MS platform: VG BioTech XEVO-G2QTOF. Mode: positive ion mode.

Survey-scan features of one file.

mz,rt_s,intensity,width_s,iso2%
368.301,720,3.3e2,3,-
187.127,720,2.9e2,1,-
158.097,720,3.0e2,1,-
429.240,720,5.9e2,6,-
173.082,720,3.1e2,1,-
635.421,720,2.6e2,1,-
231.100,720,5.1e2,2,-
441.295,720,2.6e2,1,-
149.023,720,2.8e2,1,-
419.315,720,5.8e2,2,-
359.239,720,2.7e2,0,-
458.271,720,3.6e2,1,-
249.206,721,3.8e2,2,-
429.231,721,2.6e2,1,-
130.158,721,3.5e2,1,-
173.079,721,2.8e2,1,-
170.096,722,4.6e2,2,-
217.104,722,4.2e2,1,-
233.086,722,3.5e2,1,-
679.436,722,2.6e2,1,-
419.311,722,3.8e2,1,-
419.315,722,4.3e2,4,-
368.297,723,3.5e2,1,-
234.020,723,5.5e2,2,-
289.141,723,4.2e2,1,-
112.089,723,3.3e2,1,-
266.154,723,4.1e2,1,-
262.181,723,2.8e2,2,-
196.065,723,3.1e2,1,-
420.316,723,2.6e2,1,-
196.062,723,4.0e2,2,-
368.302,723,3.8e2,2,-
266.149,724,4.0e2,1,-
207.159,724,2.8e2,1,-
104.107,724,3.2e2,2,-
228.194,724,3.0e2,1,-
231.098,724,3.1e2,2,-
112.086,724,4.5e2,1,-
249.207,725,4.7e2,3,-
457.277,725,4.2e2,1,-
130.161,725,2.7e2,1,-
130.158,725,2.9e2,1,-
359.234,725,2.7e2,1,-
232.016,725,3.1e2,1,-
170.098,726,4.0e2,2,-
339.348,726,5.3e2,1,-
289.143,726,4.5e2,5,-
139.915,726,3.2e2,3,-
419.318,726,2.6e2,1,-
457.270,726,4.3e2,3,-
196.064,726,4.0e2,3,-
104.108,726,3.1e2,2,-
182.197,726,2.6e2,1,-
231.102,726,3.4e2,1,-
158.097,726,3.3e2,4,-
375.220,727,4.8e2,1,-
232.015,727,3.9e2,0,-
149.022,727,3.6e2,2,-
249.205,727,3.5e2,1,-
207.161,727,3.3e2,1,-
391.286,727,3.2e2,1,-
171.148,727,5.3e2,1,-
289.136,727,3.1e2,2,-
547.361,727,2.8e2,1,-
215.125,728,6.3e2,4,-
217.104,728,4.6e2,4,-
503.330,728,3.0e2,2,-
112.087,728,3.8e2,1,-
130.159,728,3.3e2,2,-
429.232,728,3.7e2,1,-
174.126,729,4.3e2,1,-
217.101,729,2.7e2,0,-
231.099,729,3.8e2,4,-
251.188,729,2.9e2,1,-
158.093,729,2.6e2,1,-
102.127,729,3.4e2,3,-
249.209,729,2.8e2,1,-
705.135,729,3.4e2,2,-
591.387,729,2.6e2,1,-
359.240,729,4.0e2,1,-
368.297,730,3.8e2,1,-
146.983,730,3.5e2,1,-
375.209,730,4.5e2,2,-
698.230,730,3.3e2,1,-
207.161,730,2.6e2,1,-
170.097,730,4.4e2,2,-
707.125,730,2.6e2,1,-
217.105,730,5.0e2,3,-
196.064,730,4.3e2,2,-
705.121,730,3.5e2,1,-
339.343,730,3.1e2,1,-
698.204,730,2.9e2,1,-
187.126,730,2.8e2,3,-
271.976,730,3.6e2,1,-
422.307,730,2.8e2,1,-
368.301,730,3.2e2,1,-
429.240,731,5.0e2,1,-
327.193,731,3.1e2,1,-
705.144,731,4.3e2,1,66
249.208,731,3.7e2,1,-
